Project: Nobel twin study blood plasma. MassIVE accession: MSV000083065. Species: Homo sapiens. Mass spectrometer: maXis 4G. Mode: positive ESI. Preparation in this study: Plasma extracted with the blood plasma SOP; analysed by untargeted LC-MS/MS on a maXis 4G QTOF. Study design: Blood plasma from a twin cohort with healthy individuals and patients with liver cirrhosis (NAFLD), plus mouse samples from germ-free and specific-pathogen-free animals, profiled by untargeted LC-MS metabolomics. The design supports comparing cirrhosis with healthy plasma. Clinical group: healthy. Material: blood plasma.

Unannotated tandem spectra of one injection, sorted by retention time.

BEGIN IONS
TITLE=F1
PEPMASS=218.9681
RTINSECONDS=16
78.0606 5
80.9264 7
82.9218 25
85.0049 5
90.9529 8
127.0001 5
130.0508 6
143.0739 4
144.0642 100
157.9826 5
159.0052 5
159.0235 5
159.9936 16
160.9893 5
162.0077 33
163.9833 5
177.0124 8
218.9657 10
END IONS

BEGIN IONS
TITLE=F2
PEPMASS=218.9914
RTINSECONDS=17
80.9329 18
82.9323 100
85.0116 12
90.9623 85
119.9846 7
144.0781 96
148.9911 7
149.0034 7
158.9328 13
159.0230 7
159.0416 19
159.9380 8
160.0068 52
160.1089 13
160.9925 37
162.0234 52
178.9356 9
203.0690 10
END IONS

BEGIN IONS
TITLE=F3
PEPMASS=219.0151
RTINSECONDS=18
85.0240 52
86.0277 6
90.9702 8
130.0801 7
131.0123 5
144.0945 100
148.0540 9
159.0200 11
159.0545 15
160.0348 6
161.0110 6
162.0396 28
163.0463 5
177.0176 13
177.0531 7
183.1115 5
202.0477 5
217.0944 6
END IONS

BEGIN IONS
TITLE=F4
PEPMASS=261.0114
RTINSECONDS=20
80.9484 99
82.9450 17
83.0215 6
85.0295 2
114.0656 4
118.0879 2
132.1042 2
135.0029 16
136.0085 2
140.0299 3
149.0182 10
203.0535 100
204.0526 2
216.1275 4
226.0454 2
END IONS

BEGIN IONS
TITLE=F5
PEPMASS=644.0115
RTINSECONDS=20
132.9878 2
135.0018 7
164.0269 2
164.9218 4
165.0146 3
169.9871 2
174.0130 3
176.0673 8
191.0423 5
203.0551 28
222.8790 2
226.0453 5
233.0551 2
234.9821 2
256.8212 3
316.1367 2
353.0944 2
644.0110 100
END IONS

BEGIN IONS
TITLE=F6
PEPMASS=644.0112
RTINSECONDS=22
135.0030 6
149.0191 1
150.0141 1
164.9192 2
176.0318 1
176.0657 5
191.0813 2
194.0219 1
203.0542 12
210.0535 3
219.0273 2
226.0479 3
234.9777 1
266.8970 1
281.9422 1
351.9843 1
359.0228 1
644.0125 100
END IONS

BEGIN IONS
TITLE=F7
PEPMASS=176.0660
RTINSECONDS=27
82.9454 3
84.9566 6
97.9963 4
101.1056 5
112.0764 5
112.0903 11
115.0330 5
116.0744 7
139.0600 4
147.0290 5
158.0952 5
159.0774 7
160.0792 8
163.9773 5
165.0045 5
176.0661 100
END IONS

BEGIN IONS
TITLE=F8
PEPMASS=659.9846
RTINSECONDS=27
80.9494 12
135.0063 15
164.9200 16
176.0652 14
191.0453 20
194.0249 11
196.8639 11
203.0548 100
204.0644 10
210.0505 12
226.0399 11
234.9804 13
292.9309 13
338.9229 15
366.9175 11
440.0443 11
505.9759 10
538.1731 10
END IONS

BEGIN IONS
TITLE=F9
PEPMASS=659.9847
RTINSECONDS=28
89.0847 15
135.0011 21
154.9689 25
164.9225 20
170.9984 14
176.0770 16
177.0737 15
194.0232 22
196.8646 14
201.0130 16
203.0538 100
204.0634 15
226.0467 22
234.9871 26
256.8203 16
312.0827 15
398.0185 15
659.9789 31
END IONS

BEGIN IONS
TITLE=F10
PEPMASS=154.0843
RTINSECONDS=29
96.9227 10
109.1032 13
110.0705 4
121.0307 12
133.8705 11
136.0416 20
137.0327 10
154.0826 100
END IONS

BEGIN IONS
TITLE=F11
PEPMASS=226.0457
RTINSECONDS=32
104.9936 25
120.0798 11
125.9873 12
131.9761 9
132.1050 11
143.0008 7
150.0281 6
158.9618 7
162.9717 11
166.0114 7
166.0849 18
177.0087 9
179.9988 7
180.0250 10
184.9091 8
196.9953 8
209.0987 7
226.0464 100
END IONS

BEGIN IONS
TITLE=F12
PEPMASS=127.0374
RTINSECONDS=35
84.9605 34
85.9645 21
87.1025 12
90.9011 14
109.0273 11
127.0360 100
END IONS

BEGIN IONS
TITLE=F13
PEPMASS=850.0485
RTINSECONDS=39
148.8091 10
154.0836 10
175.9879 12
176.0715 12
185.9553 10
191.0401 15
203.0519 14
226.0375 12
248.9225 17
286.9643 9
319.9409 9
412.9973 10
563.9985 10
675.9719 14
808.0002 100
808.9907 21
810.0408 9
850.0419 30
END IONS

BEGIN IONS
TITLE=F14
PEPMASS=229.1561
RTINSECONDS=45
118.0903 4
126.9442 4
128.9499 5
130.9024 7
139.0348 8
141.9602 6
142.0869 14
143.0883 4
152.1111 9
162.9693 9
203.9904 5
207.0183 11
221.0327 5
229.1568 100
END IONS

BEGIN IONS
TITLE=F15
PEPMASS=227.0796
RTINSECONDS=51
87.9261 14
120.0804 85
121.0851 51
140.9600 18
142.0880 20
144.9514 15
151.0797 17
157.0348 16
163.1612 21
166.0865 100
169.0848 23
184.9813 15
186.0253 23
205.0382 17
208.9702 16
210.0558 16
211.2019 18
227.0800 39
END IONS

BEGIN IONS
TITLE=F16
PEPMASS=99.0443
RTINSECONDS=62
85.0242 19
96.5308 16
99.0442 100
END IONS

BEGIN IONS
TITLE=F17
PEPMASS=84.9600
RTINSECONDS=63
84.0803 13
84.9604 100
85.0241 14
END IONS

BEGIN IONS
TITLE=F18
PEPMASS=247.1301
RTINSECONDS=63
84.0440 10
84.9630 10
118.0851 23
119.0899 10
123.0136 10
125.9851 12
130.0476 24
141.9616 10
142.0707 10
150.9691 10
166.0844 10
177.0076 12
181.0404 17
184.0992 12
194.9973 11
223.0783 11
230.1008 19
247.1316 100
END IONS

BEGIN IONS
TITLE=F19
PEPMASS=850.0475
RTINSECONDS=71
216.9565 8
227.9269 7
236.9609 7
248.9202 9
289.9485 8
292.8156 8
359.9306 7
391.9340 7
402.9524 8
543.9731 7
574.0049 7
593.0258 7
608.9896 7
655.9723 14
675.9853 12
807.9980 100
809.0038 27
850.0591 22
END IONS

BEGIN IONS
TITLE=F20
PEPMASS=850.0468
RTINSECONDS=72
80.9501 7
166.0848 11
182.0742 7
188.0685 11
218.9736 16
227.0841 9
227.9815 7
234.9621 7
249.0576 9
538.9441 7
543.9594 8
565.4254 7
592.0117 7
675.4748 7
675.9902 10
808.0095 100
809.0064 23
850.0513 26
END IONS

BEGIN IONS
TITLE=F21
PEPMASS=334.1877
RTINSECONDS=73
113.0975 12
119.0027 12
120.0799 20
137.0869 12
166.1226 31
167.0918 23
172.1333 15
198.9516 12
205.1094 12
216.9813 12
221.0191 16
221.0470 18
262.1401 22
298.1739 16
315.8704 12
316.1739 100
316.3237 16
334.1891 83
END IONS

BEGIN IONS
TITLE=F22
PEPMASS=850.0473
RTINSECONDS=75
154.9986 6
175.9929 5
188.0719 6
253.0084 5
299.9265 6
338.9198 6
380.4387 5
388.9889 5
429.9487 5
485.8947 7
563.9672 10
585.5109 6
615.0364 5
659.1107 6
675.9767 8
808.0037 100
808.9876 8
850.0431 23
END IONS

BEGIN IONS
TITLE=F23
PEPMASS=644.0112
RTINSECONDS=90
168.0662 5
273.0770 7
283.3522 4
291.9859 6
326.0164 8
339.2108 11
384.8643 4
399.9764 6
413.4639 5
434.9948 5
454.9001 6
487.9652 6
516.0088 6
523.0649 6
552.0419 7
563.9904 7
602.0231 6
644.0100 100
END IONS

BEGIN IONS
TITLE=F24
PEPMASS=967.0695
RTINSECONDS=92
218.9712 15
247.9678 27
280.9203 16
323.0069 20
336.1374 13
368.0380 14
374.9406 18
388.9103 12
427.0390 16
539.9614 13
550.8790 14
677.9828 13
726.4422 17
736.0167 13
818.0435 13
914.1945 18
922.0096 100
923.0097 46
END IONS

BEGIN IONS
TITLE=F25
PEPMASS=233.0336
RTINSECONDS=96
84.9609 100
85.0285 37
125.9880 39
133.0161 12
143.9994 18
144.9588 16
150.9703 16
163.0298 25
174.0769 16
179.0532 12
181.0414 23
190.9665 27
195.0584 12
205.0410 19
207.0268 26
208.9792 14
212.0694 11
214.9989 16
END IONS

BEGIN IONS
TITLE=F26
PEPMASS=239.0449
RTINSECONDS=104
85.0683 55
125.0079 67
125.0226 59
128.9473 61
130.9642 53
135.9472 75
141.0664 86
141.9550 57
151.9797 88
176.9888 100
182.9048 76
183.0136 86
191.9739 86
212.0993 57
214.9318 55
221.0725 65
226.9446 71
231.0291 55
END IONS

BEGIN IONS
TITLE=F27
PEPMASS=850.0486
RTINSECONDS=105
127.9864 5
175.0331 10
238.9659 5
243.9381 9
248.9156 17
295.9542 6
320.9198 5
462.0125 5
490.2585 5
591.1078 6
634.9890 5
653.6416 4
659.9874 6
722.1349 5
807.9232 7
807.9997 100
809.0133 14
850.0363 21
END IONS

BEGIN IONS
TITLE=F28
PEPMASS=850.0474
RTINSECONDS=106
227.0735 9
228.0141 7
238.8633 9
240.1331 9
267.0051 8
275.9310 11
317.9352 11
543.9616 11
563.9983 10
655.9781 13
675.9784 24
754.1426 9
782.9748 8
807.9415 10
808.0032 100
809.0020 12
810.0003 10
850.0463 17
END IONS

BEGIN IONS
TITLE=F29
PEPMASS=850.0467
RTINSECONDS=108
173.9919 5
177.0453 6
217.9649 5
232.9233 6
241.9503 6
253.9811 6
273.9472 10
318.9223 6
463.0939 6
471.9659 8
492.9720 6
544.9639 6
595.1552 8
675.9755 10
807.8428 5
807.9978 100
808.9910 16
850.0446 16
END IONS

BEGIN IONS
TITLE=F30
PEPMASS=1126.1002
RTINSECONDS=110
132.0809 5
144.0774 5
146.0603 13
188.0698 49
189.0751 7
203.0539 10
205.0979 100
209.0848 7
351.9480 5
405.0929 5
431.5230 5
451.9381 5
522.9862 5
635.9654 6
677.9821 5
922.0138 26
923.0140 14
943.9984 11
END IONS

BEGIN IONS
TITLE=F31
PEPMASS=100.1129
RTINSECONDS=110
79.0199 40
100.1097 100
END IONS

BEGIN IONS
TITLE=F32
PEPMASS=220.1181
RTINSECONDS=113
81.0697 11
90.0532 37
95.0869 11
99.0822 12
118.9463 23
119.0189 18
134.9276 10
144.9936 10
152.9958 10
153.0602 14
154.9423 11
167.0290 11
179.1072 14
184.0955 14
191.0029 10
202.1009 25
205.0181 17
220.1204 100
END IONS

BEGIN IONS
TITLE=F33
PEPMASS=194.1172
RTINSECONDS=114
84.9556 8
95.0831 7
100.9893 8
102.9889 4
110.0718 7
111.0436 7
117.0321 4
125.0571 8
133.0468 9
135.0466 34
136.9178 9
146.9994 7
149.0610 8
151.9893 7
168.9183 6
194.1196 100
END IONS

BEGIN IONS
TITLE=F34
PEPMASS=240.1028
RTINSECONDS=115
121.0835 5
131.9774 5
135.1133 5
141.0506 6
141.9597 5
149.0083 5
157.9859 5
159.9654 5
166.0376 7
170.9837 6
172.0110 5
178.0799 5
185.9778 5
196.0962 5
196.1139 9
201.0117 5
225.1784 6
240.1033 100
END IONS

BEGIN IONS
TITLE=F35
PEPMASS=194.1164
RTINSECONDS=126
84.9656 5
89.9391 5
98.0573 5
106.1043 6
112.9899 5
120.0860 11
133.0696 6
135.0434 15
148.1193 6
150.0069 5
152.1105 6
158.8056 7
158.9979 7
160.0197 4
169.9474 6
171.0028 4
174.9942 3
194.1152 100
END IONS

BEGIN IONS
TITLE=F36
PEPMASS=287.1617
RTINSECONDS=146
85.0658 18
120.0819 100
139.0437 11
149.0989 10
151.1211 17
155.0822 11
166.0861 67
167.1151 16
176.1058 10
195.1154 27
204.9730 10
210.1664 12
224.0333 11
230.0994 10
237.0283 11
254.1647 34
256.8608 14
270.0750 10
END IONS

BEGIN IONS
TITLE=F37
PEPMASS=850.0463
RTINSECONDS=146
166.1223 13
203.0612 17
227.0809 12
246.9252 15
315.0047 12
340.9033 13
402.7692 12
431.9547 15
530.1744 13
581.6273 12
606.8696 13
610.4559 11
657.0046 15
733.1326 13
744.0724 14
807.9963 100
808.9981 19
809.0410 14
END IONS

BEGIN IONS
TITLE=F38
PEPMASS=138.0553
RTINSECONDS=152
120.0455 38
138.0534 100
END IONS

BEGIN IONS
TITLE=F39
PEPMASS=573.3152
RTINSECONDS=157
115.0895 12
171.0429 8
173.0933 12
186.0865 9
187.1130 9
218.0951 8
270.1488 8
320.1637 9
408.1747 11
409.1529 9
425.2142 8
476.5096 8
514.2693 8
555.3052 14
556.2900 20
570.2485 8
571.1684 8
573.3110 100
END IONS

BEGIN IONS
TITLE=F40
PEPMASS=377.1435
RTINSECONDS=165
113.0227 5
116.0650 4
143.0776 5
156.0074 5
157.0145 4
172.0804 4
196.9736 4
211.1629 5
216.0779 5
217.1523 4
234.1224 5
243.0885 11
273.1519 5
315.0408 5
317.0669 5
319.1327 25
320.1498 7
377.1438 100
END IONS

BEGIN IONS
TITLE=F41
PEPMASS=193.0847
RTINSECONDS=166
88.9510 25
107.0484 31
111.9342 34
118.0675 37
125.9388 24
134.0630 25
135.0201 45
135.0431 100
139.9668 15
149.0189 37
149.0815 51
156.9161 46
165.0587 18
170.9688 48
184.9510 46
193.0849 70
END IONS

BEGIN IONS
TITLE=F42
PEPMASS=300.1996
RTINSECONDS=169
102.0915 22
123.1179 42
143.0957 50
150.1231 21
154.1207 47
160.8786 22
191.8810 22
193.1395 100
202.1092 21
206.1526 42
216.1225 94
246.0592 25
246.8806 25
250.1547 47
262.1506 26
265.1527 41
269.0921 22
300.1997 58
END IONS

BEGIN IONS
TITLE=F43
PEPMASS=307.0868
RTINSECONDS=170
114.9475 12
115.0579 13
116.0731 13
119.0904 12
122.0588 12
123.0788 11
169.0059 12
171.0004 13
184.0023 20
229.0130 13
241.0645 14
241.1101 15
249.0008 14
264.1575 12
280.9859 13
289.1590 13
304.8597 12
307.0905 100
END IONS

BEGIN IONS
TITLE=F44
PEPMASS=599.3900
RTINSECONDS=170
110.0688 13
128.1047 13
154.9320 12
163.0123 12
192.9381 15
202.1111 18
216.1229 46
343.1345 12
367.9287 14
452.0921 15
454.7184 13
474.3487 16
494.9863 17
506.0005 17
521.5828 16
568.2111 13
579.2512 12
599.3890 100
END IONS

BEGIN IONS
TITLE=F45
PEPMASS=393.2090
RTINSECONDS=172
89.9976 12
98.9847 11
139.0025 14
149.0210 14
172.0836 10
181.1008 11
187.0095 10
204.0710 12
208.9430 13
285.1173 10
290.9755 12
329.0927 14
347.9544 11
354.0397 13
361.1582 10
370.0276 12
381.2138 12
393.2140 100
END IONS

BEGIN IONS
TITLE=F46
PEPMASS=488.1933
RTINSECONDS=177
187.1100 6
210.0823 8
210.1094 100
211.1130 6
217.1070 7
228.0898 7
240.0001 5
253.1959 5
273.9411 5
277.0792 7
301.0732 56
302.0761 24
307.1776 7
311.9731 6
315.0624 8
320.1031 6
369.0817 5
372.0842 6
END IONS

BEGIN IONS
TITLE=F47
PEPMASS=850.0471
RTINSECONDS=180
95.0093 12
175.0367 12
203.8787 12
242.8197 13
243.9446 12
245.9961 14
260.9783 13
339.9399 12
426.2286 18
567.0295 14
605.4412 17
624.1228 14
661.9944 12
736.7652 12
807.8646 14
808.0114 100
809.0146 60
850.0419 22
END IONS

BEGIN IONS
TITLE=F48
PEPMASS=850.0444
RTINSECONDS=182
190.9376 10
210.9223 10
229.0755 13
230.9205 11
235.0894 12
236.9623 13
243.9415 10
253.9893 13
320.9254 12
353.0709 11
359.9533 11
432.9756 10
579.1677 12
607.2822 11
676.9800 10
808.0074 100
808.9852 18
850.0513 18
END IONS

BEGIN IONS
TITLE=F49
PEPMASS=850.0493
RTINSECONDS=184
158.0803 5
217.9500 4
245.9245 6
246.9219 7
248.9266 7
249.0982 5
254.9716 5
256.9642 5
306.0724 5
317.9394 6
344.9287 6
397.0107 7
507.1711 5
563.9659 6
675.9783 17
679.0847 6
808.0058 100
809.0199 20
END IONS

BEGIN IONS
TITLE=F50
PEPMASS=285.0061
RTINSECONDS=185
117.0558 45
131.0741 20
143.0740 20
145.0507 8
158.0838 11
169.0525 11
209.9875 6
220.9803 9
222.9849 8
223.9715 33
225.9688 72
237.0039 8
253.0746 6
265.9816 43
266.9796 12
267.9827 100
268.9808 20
285.0073 23
END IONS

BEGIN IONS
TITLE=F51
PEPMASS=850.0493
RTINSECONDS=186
211.0911 8
227.9271 20
228.9018 8
245.9382 11
246.9205 8
279.1331 8
331.9537 9
451.0128 8
459.9540 11
523.9341 10
548.0791 10
678.3522 8
771.6794 10
787.1703 8
807.9998 100
808.7847 13
808.9939 10
850.0538 20
END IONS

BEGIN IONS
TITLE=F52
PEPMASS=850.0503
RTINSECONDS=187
210.9285 8
243.9433 8
245.9303 11
254.9648 9
274.0940 9
299.9340 12
317.9328 12
331.0905 17
333.0976 12
431.9434 10
542.9220 11
568.4796 9
646.1636 8
675.9838 11
807.9996 100
809.0149 19
810.0163 10
850.0414 22
END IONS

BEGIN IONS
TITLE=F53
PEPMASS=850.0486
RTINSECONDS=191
183.9507 8
204.1210 9
247.9329 10
252.0562 7
274.9791 8
310.1383 8
322.0678 7
329.1897 8
337.9449 7
347.1016 10
563.3926 8
600.4684 7
675.9799 7
713.0986 7
807.8262 12
808.0024 100
809.0010 9
850.0386 13
END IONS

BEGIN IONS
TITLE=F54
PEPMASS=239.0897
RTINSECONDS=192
98.1047 14
113.9606 9
120.0829 38
123.0830 11
128.9416 11
149.0034 13
152.0098 19
152.1011 13
172.0040 22
172.0227 12
182.0007 15
193.0839 13
193.1413 16
194.1173 17
199.9989 10
218.0146 14
222.1506 12
239.0918 100
END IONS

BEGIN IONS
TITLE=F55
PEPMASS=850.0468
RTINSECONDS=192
129.1044 9
216.9593 12
236.9596 19
251.0594 13
251.1071 8
281.0224 9
299.9257 12
343.0963 9
347.0924 9
348.0916 13
403.9265 8
414.0854 11
503.2310 8
675.9808 16
807.9048 11
808.0012 100
809.0115 20
850.0421 14
END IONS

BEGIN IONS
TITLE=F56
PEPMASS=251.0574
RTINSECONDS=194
87.0488 6
107.0473 5
139.0567 7
140.0503 7
154.9699 5
166.0631 13
168.0579 4
171.0411 5
191.0365 6
194.0562 10
194.1267 5
208.0786 7
212.0737 12
222.0550 100
223.0602 17
233.0470 5
233.1194 5
251.0569 49
END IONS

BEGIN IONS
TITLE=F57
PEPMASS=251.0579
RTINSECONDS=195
81.0684 4
84.9621 4
137.0603 4
140.0501 7
147.0014 5
159.0596 5
166.0649 20
167.0581 5
177.0933 5
193.0889 5
194.0597 10
209.0440 5
212.0477 5
212.0693 14
222.0573 100
223.0568 9
227.9921 4
251.0605 55
END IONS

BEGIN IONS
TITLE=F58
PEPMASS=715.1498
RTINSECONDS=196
197.1096 3
204.0362 2
222.0534 8
246.0794 2
251.0584 18
271.0059 2
325.0752 9
338.1593 2
347.0876 13
348.0883 5
369.0679 100
369.1438 5
370.0725 19
371.0674 4
377.0613 3
403.0508 2
669.1093 2
713.2108 2
END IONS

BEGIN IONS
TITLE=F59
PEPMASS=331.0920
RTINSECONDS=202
149.0572 9
151.0475 10
168.0763 9
181.0795 13
194.0748 9
197.0799 18
203.0557 10
222.0521 10
226.0900 15
240.0660 9
244.0939 9
250.0495 9
251.0592 10
253.1407 11
254.0807 27
269.2846 9
270.0762 43
331.0920 100
END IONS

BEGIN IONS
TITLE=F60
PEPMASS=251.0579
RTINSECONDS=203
115.9583 7
116.0570 7
133.0627 9
134.0288 7
149.0634 12
149.8384 8
154.1201 8
166.0632 9
170.0633 7
171.0331 7
191.0405 10
193.0508 9
194.0579 25
205.0032 8
210.0537 7
222.0564 100
223.0589 35
247.0310 8
END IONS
